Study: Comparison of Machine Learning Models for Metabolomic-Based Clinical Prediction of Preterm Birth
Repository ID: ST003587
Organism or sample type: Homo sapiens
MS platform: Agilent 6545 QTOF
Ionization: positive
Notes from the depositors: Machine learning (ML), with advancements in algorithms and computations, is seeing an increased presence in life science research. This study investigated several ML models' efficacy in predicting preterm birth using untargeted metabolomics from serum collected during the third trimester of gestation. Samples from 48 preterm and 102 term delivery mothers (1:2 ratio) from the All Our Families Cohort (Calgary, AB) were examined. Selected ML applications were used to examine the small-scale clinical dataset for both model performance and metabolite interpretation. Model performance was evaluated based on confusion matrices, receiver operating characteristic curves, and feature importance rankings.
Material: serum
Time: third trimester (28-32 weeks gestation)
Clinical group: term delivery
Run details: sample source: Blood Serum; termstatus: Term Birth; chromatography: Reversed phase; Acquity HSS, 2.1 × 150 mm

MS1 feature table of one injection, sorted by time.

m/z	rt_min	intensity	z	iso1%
546.796	9.73	8.0e2	-	-
559.296	9.73	7.6e2	-	-
560.297	9.73	5.7e2	-	-
551.312	9.74	1.9e3	2	60
811.537	9.74	1.7e3	1	44
563.312	9.74	5.0e2	-	-
972.575	9.74	5.2e2	-	-
634.308	9.74	5.0e2	-	-
453.245	9.75	3.2e3	1	26
300.633	9.75	5.6e2	-	-
567.370	9.75	4.6e2	-	-
553.872	9.77	1.2e3	2	71
78.999	9.77	4.6e2	-	-
219.195	9.77	1.3e3	-	-
236.221	9.79	6.3e2	-	-
325.176	9.79	5.9e2	-	-
339.191	9.79	5.4e2	-	-
415.287	9.79	5.4e2	-	-
556.350	9.80	2.9e3	2	62
307.166	9.80	1.2e3	1	23
326.377	9.80	1.1e3	-	-
327.213	9.80	7.7e2	-	-
528.409	9.80	5.9e2	-	-
274.273	9.80	4.6e2	-	-
273.109	9.80	2.4e3	-	-
250.178	9.80	5.6e2	-	-
414.786	9.81	1.0e3	-	-
454.291	9.82	9.3e2	1	35
352.199	9.82	8.2e2	-	-
279.195	9.82	1.5e3	-	-
768.514	9.82	9.9e2	-	-
347.161	9.82	9.8e2	1	28
471.287	9.82	5.3e2	-	-
202.591	9.82	5.0e2	-	-
534.838	9.83	2.2e3	-	-
392.773	9.83	5.5e2	2	56
395.250	9.84	3.4e3	2	38
767.511	9.84	2.9e3	-	-
737.500	9.84	1.5e3	-	-
437.192	9.84	9.8e2	-	-
391.164	9.85	1.0e3	-	-
142.976	9.85	6.4e2	-	-
347.181	9.85	5.4e2	-	-
315.231	9.85	5.0e2	-	-
762.555	9.85	4.5e2	-	-
673.423	9.86	7.4e2	-	-
319.223	9.86	5.9e2	-	-
738.504	9.86	5.0e2	-	-
531.859	9.86	1.5e3	-	-
471.622	9.86	5.0e2	-	-
263.198	9.87	1.1e3	-	-
456.612	9.87	5.1e2	-	-
532.360	9.88	8.9e2	-	-
670.945	9.88	4.6e2	-	-
339.213	9.90	1.7e3	1	21
673.924	9.90	5.9e2	-	-
267.647	9.91	3.4e3	2	28
535.339	9.91	7.9e2	-	-
321.239	9.91	4.7e2	-	-
373.237	9.92	8.5e2	-	-
648.932	9.92	6.0e2	-	-
651.911	9.92	8.8e2	-	-
456.946	9.92	4.6e2	-	-
501.332	9.93	6.5e2	-	-
509.846	9.93	1.9e3	2	52
513.326	9.93	9.0e2	-	-
718.529	9.94	7.4e2	-	-
317.208	9.94	6.0e2	-	-
337.175	9.94	4.9e2	-	-
422.247	9.94	4.7e2	-	-
315.194	9.95	1.5e3	1	22
197.594	9.95	8.5e2	-	-
489.338	9.95	2.3e3	-	-
274.180	9.95	1.6e3	-	-
400.125	9.95	1.3e3	-	-
177.080	9.95	5.0e2	-	-
236.095	9.95	5.0e2	-	-
651.410	9.96	1.3e3	1	33
332.138	9.96	9.5e2	-	-
368.218	9.96	7.0e2	-	-
218.106	9.96	6.7e2	-	-
393.158	9.96	2.7e3	1	20
161.096	9.96	2.4e3	1	14
349.167	9.96	1.3e3	2	41
546.354	9.96	1.2e3	1	32
421.745	9.96	9.9e2	-	-
209.117	9.96	7.6e2	-	-
408.122	9.96	6.2e2	-	-
350.167	9.96	5.1e2	-	-
568.335	9.96	4.7e2	-	-
194.593	9.97	2.8e3	2	27
328.179	9.97	2.6e3	2	40
215.106	9.97	2.6e3	2	31
249.184	9.97	2.3e3	1	18
670.314	9.97	1.4e3	1	39
203.107	9.97	6.1e2	-	-
221.117	9.97	6.0e2	-	-
630.400	9.97	5.8e2	-	-
482.753	9.97	4.7e2	-	-
349.234	9.97	4.5e2	-	-
332.221	9.97	2.2e3	1	25
370.257	9.97	1.3e3	1	29
449.148	9.97	9.8e2	-	-
165.054	9.97	6.8e2	-	-
269.138	9.97	6.4e2	-	-
297.240	9.97	5.5e2	-	-
237.112	9.97	5.3e2	-	-
89.008	9.97	5.2e2	-	-
639.385	9.97	5.0e2	-	-
206.101	9.98	2.6e3	2	30
359.218	9.98	4.8e2	-	-
649.434	9.98	4.6e2	-	-
626.918	9.99	8.6e2	-	-
570.354	9.99	7.4e2	-	-
629.397	10.00	1.8e3	2	79
487.833	10.01	2.3e3	2	46
539.317	10.01	1.9e3	-	-
305.208	10.01	8.0e2	-	-
627.421	10.01	5.9e2	-	-
479.319	10.02	6.7e2	2	61
400.722	10.02	6.4e2	-	-
490.812	10.02	2.6e3	-	-
476.274	10.02	2.4e3	-	-
269.208	10.02	5.2e2	-	-
495.293	10.02	4.6e2	-	-
261.182	10.02	4.6e2	-	-
246.623	10.03	9.8e2	2	28
92.503	10.03	4.6e2	-	-
477.276	10.04	5.4e2	-	-
674.503	10.05	6.8e2	-	-
519.986	10.05	4.8e2	-	-
327.192	10.05	1.2e3	1	25
604.906	10.05	1.1e3	-	-
680.462	10.06	1.5e3	-	-
491.313	10.06	8.4e2	-	-
429.142	10.06	5.4e2	-	-
255.193	10.06	4.7e2	-	-
468.799	10.06	2.6e3	-	-
607.383	10.07	2.6e3	2	64
465.820	10.07	2.0e3	1	16
505.310	10.07	8.4e2	-	-
250.179	10.08	4.7e2	-	-
466.321	10.09	1.2e3	2	28
605.407	10.10	7.2e2	2	41
576.278	10.10	7.8e2	-	-
913.604	10.10	7.1e2	-	-
597.280	10.10	4.8e2	-	-
297.146	10.11	1.8e3	2	34
467.260	10.11	1.7e3	1	22
295.644	10.11	7.5e2	-	-
457.306	10.11	7.2e2	-	-
526.302	10.11	5.1e2	-	-
580.291	10.11	1.2e3	1	28
603.297	10.11	1.1e3	-	-
296.146	10.11	6.8e2	-	-
522.796	10.11	5.3e2	-	-
991.670	10.12	1.6e3	1	47
765.986	10.12	1.1e3	2	81
524.299	10.12	7.7e2	2	51
534.293	10.12	6.7e2	-	-
595.256	10.12	4.9e2	-	-
276.633	10.12	4.6e2	-	-
586.307	10.12	2.0e3	1	25
276.632	10.12	5.0e2	-	-
445.312	10.13	6.1e2	-	-
574.379	10.13	5.6e2	-	-
313.670	10.13	4.8e2	-	-
298.145	10.13	7.6e2	-	-
585.371	10.14	3.0e3	-	-
292.654	10.14	1.6e3	-	-
490.969	10.14	5.3e2	-	-
98.984	10.15	7.6e2	-	-
540.319	10.15	7.5e2	2	59
267.172	10.16	1.8e3	-	-
140.068	10.16	1.7e3	-	-
582.893	10.16	1.3e3	2	66
293.156	10.16	5.3e2	-	-
869.578	10.17	1.0e3	-	-
630.477	10.17	6.6e2	-	-
585.872	10.18	1.8e3	-	-
636.436	10.18	1.0e3	-	-
447.287	10.19	8.1e2	-	-
586.374	10.19	7.3e2	-	-
365.192	10.19	4.9e2	-	-
490.634	10.20	5.3e2	-	-
443.806	10.21	1.9e3	-	-
870.581	10.21	4.9e2	-	-
369.098	10.21	6.7e2	-	-
371.095	10.22	4.5e2	-	-
476.293	10.22	6.4e2	-	-
563.859	10.23	2.4e3	2	38
280.654	10.23	8.8e2	-	-
552.364	10.23	6.7e2	2	57
319.223	10.24	1.9e3	1	22
560.880	10.24	1.7e3	2	62
544.336	10.24	1.2e3	1	27
444.308	10.24	9.1e2	-	-
702.443	10.24	5.7e2	2	91
321.239	10.24	5.1e2	-	-
435.293	10.26	5.5e2	-	-
475.959	10.26	7.2e2	-	-
345.166	10.27	5.1e2	-	-
677.952	10.27	4.9e2	-	-
461.618	10.28	5.4e2	-	-
287.198	10.28	7.8e2	-	-
422.295	10.28	7.0e2	-	-
538.866	10.29	2.0e3	-	-
542.347	10.29	1.0e3	-	-
69.994	10.29	7.0e2	-	-
474.305	10.29	5.2e2	-	-
204.138	10.29	1.1e3	-	-
461.284	10.29	7.0e2	-	-
825.552	10.30	1.6e3	1	38
586.451	10.30	4.6e2	-	-
115.964	10.31	1.8e3	-	-
680.431	10.31	1.1e3	2	65
539.368	10.32	1.2e3	-	-
446.608	10.32	4.8e2	-	-
421.793	10.33	1.3e3	-	-
655.940	10.33	8.0e2	-	-
425.275	10.33	6.4e2	-	-
259.631	10.33	4.8e2	-	-
539.332	10.33	4.7e2	3	93
166.580	10.34	5.1e2	-	-
591.406	10.34	2.9e3	1	23
480.307	10.34	2.5e3	1	20
502.289	10.34	8.1e2	-	-
530.353	10.34	6.1e2	2	62
178.088	10.35	2.9e3	2	21
658.418	10.35	1.5e3	2	71
198.602	10.35	9.8e2	-	-
438.297	10.37	1.2e3	1	29
409.265	10.37	7.4e2	-	-
347.182	10.37	6.5e2	-	-
194.593	10.37	2.9e3	2	26
333.145	10.37	9.8e2	-	-
399.174	10.37	9.3e2	-	-
659.420	10.37	4.7e2	-	-
249.184	10.38	1.4e3	-	-
795.541	10.38	7.7e2	-	-
393.157	10.38	6.0e2	-	-
517.355	10.39	1.1e3	2	40
569.300	10.39	6.7e2	-	-
656.442	10.39	5.2e2	-	-
399.780	10.39	4.6e2	-	-
531.352	10.40	2.3e3	1	23
365.135	10.40	9.0e2	-	-
575.316	10.40	5.3e2	-	-
524.657	10.40	4.7e2	-	-
285.153	10.40	1.8e3	2	26
636.906	10.40	1.3e3	-	-
548.378	10.41	1.5e3	1	27
513.341	10.41	7.4e2	-	-
634.428	10.41	6.7e2	-	-
489.338	10.41	6.1e2	-	-
781.526	10.42	2.4e3	1	34
516.854	10.42	2.2e3	-	-
508.338	10.42	8.4e2	-	-
576.409	10.42	4.9e2	-	-
402.258	10.43	2.6e3	2	41
263.198	10.43	2.0e3	1	17
341.207	10.43	5.7e2	-	-
509.982	10.43	5.3e2	-	-
776.571	10.43	4.6e2	-	-
445.312	10.43	1.4e3	1	25
633.927	10.43	1.1e3	-	-
519.833	10.44	2.7e3	-	-
636.405	10.44	2.3e3	1	25
401.286	10.45	2.8e3	1	23
104.107	10.45	1.1e3	-	-
289.641	10.45	1.0e3	-	-
606.306	10.45	6.5e2	-	-
533.148	10.45	5.8e2	-	-
281.156	10.47	1.7e3	2	24
612.415	10.48	7.1e2	-	-
294.206	10.48	4.5e2	-	-
476.320	10.49	1.6e3	1	34
459.294	10.49	1.5e3	1	30
322.237	10.49	7.5e2	-	-
480.343	10.49	5.1e2	-	-
299.161	10.49	2.0e3	1	15
504.350	10.49	1.1e3	1	29
486.327	10.49	6.4e2	-	-
603.400	10.49	4.6e2	-	-
611.914	10.50	1.2e3	-	-
249.124	10.50	8.5e2	-	-
482.359	10.50	7.0e2	-	-
510.316	10.50	6.3e2	-	-
495.342	10.52	1.1e3	2	36
614.391	10.53	2.8e3	2	60
495.307	10.53	7.0e2	-	-
732.545	10.53	4.9e2	-	-
494.840	10.54	2.0e3	-	-
321.239	10.55	6.1e2	-	-
737.500	10.56	2.8e3	-	-
547.380	10.56	1.4e3	-	-
117.959	10.56	6.5e2	-	-
738.503	10.58	9.0e2	-	-
495.641	10.58	5.9e2	-	-
476.309	10.58	8.3e2	-	-
380.245	10.58	8.2e2	-	-
480.631	10.58	6.8e2	-	-
537.339	10.59	4.7e2	-	-
493.312	10.61	5.0e2	-	-
289.213	10.61	4.5e2	-	-
592.378	10.61	3.3e3	2	63
589.901	10.62	1.5e3	2	59
317.208	10.62	7.4e2	-	-
581.385	10.62	5.2e2	-	-
361.234	10.63	6.5e2	-	-
401.265	10.63	4.8e2	-	-
399.198	10.63	7.3e2	-	-
709.451	10.63	6.1e2	2	71
236.164	10.64	1.1e3	-	-
593.381	10.64	7.9e2	-	-
480.966	10.64	5.3e2	3	54
405.260	10.64	4.8e2	-	-
299.161	10.65	7.5e2	-	-
421.231	10.65	2.5e3	1	18
262.144	10.65	2.3e3	-	-
472.828	10.65	1.8e3	2	57
464.312	10.65	9.7e2	-	-
296.153	10.65	9.1e2	2	41
399.249	10.65	8.2e2	-	-
161.096	10.65	7.6e2	-	-
316.666	10.65	4.6e2	-	-
199.094	10.66	2.3e3	2	24
91.008	10.66	9.9e2	-	-
927.619	10.66	5.0e2	-	-
283.224	10.69	5.7e2	-	-
568.389	10.69	9.6e2	-	-
693.474	10.70	2.2e3	-	-
371.276	10.71	6.9e2	-	-
465.955	10.71	6.9e2	-	-
101.949	10.71	6.0e2	-	-
442.301	10.72	4.7e2	-	-
559.374	10.72	4.5e2	-	-
450.814	10.72	1.6e3	2	51
687.438	10.72	1.0e3	-	-
570.867	10.73	2.2e3	-	-
567.887	10.73	1.9e3	-	-
503.354	10.73	4.6e2	-	-
694.477	10.74	7.9e2	-	-
327.250	10.74	7.2e2	-	-
687.940	10.74	6.3e2	-	-
454.295	10.74	6.0e2	-	-
568.891	10.75	4.5e2	-	-
883.594	10.76	6.9e2	1	49
684.960	10.76	5.4e2	-	-
466.290	10.77	5.5e2	-	-
397.197	10.77	5.3e2	-	-
529.330	10.78	4.5e2	-	-
663.449	10.79	4.6e2	-	-
546.376	10.79	1.0e3	-	-
91.504	10.80	2.9e3	-	-
367.187	10.80	1.2e3	-	-
335.124	10.80	1.0e3	-	-
549.355	10.80	8.2e2	-	-
665.425	10.80	1.3e3	2	78
567.349	10.80	7.7e2	-	-
662.947	10.84	6.2e2	-	-
537.361	10.84	5.0e2	-	-
70.991	10.84	4.7e2	-	-
545.875	10.85	1.8e3	-	-
409.198	10.85	3.1e3	1	25
438.287	10.86	1.0e3	2	53
78.999	10.87	5.7e2	-	-
92.503	10.87	4.9e2	-	-
640.935	10.88	8.7e2	-	-
514.654	10.88	4.5e2	3	100
431.279	10.88	2.9e3	2	47
649.448	10.88	1.3e3	1	35
428.801	10.88	1.0e3	-	-
643.412	10.89	1.7e3	1	31
314.305	10.90	1.2e3	-	-
269.247	10.90	8.4e2	-	-
339.157	10.91	8.3e2	-	-
641.436	10.91	6.5e2	-	-
495.292	10.92	1.4e3	1	33
643.914	10.92	1.1e3	-	-
839.568	10.92	9.8e2	-	-
432.281	10.92	4.9e2	-	-
523.861	10.92	1.8e3	-	-
465.245	10.92	5.9e2	-	-
341.154	10.92	4.6e2	-	-
515.348	10.93	6.3e2	-	-
280.161	10.94	7.2e2	-	-
499.978	10.95	5.5e2	-	-
411.092	10.95	4.9e2	-	-
429.303	10.95	4.5e2	-	-
409.198	10.96	3.3e3	1	25
324.216	10.96	2.3e3	1	22
524.363	10.96	9.8e2	2	41
200.084	10.96	5.5e2	-	-
579.291	10.97	3.4e3	1	29
317.114	10.97	5.8e2	-	-
205.085	10.97	5.2e2	-	-
526.841	10.97	2.1e3	2	35
445.293	10.97	4.6e2	-	-
621.399	10.98	1.9e3	2	70
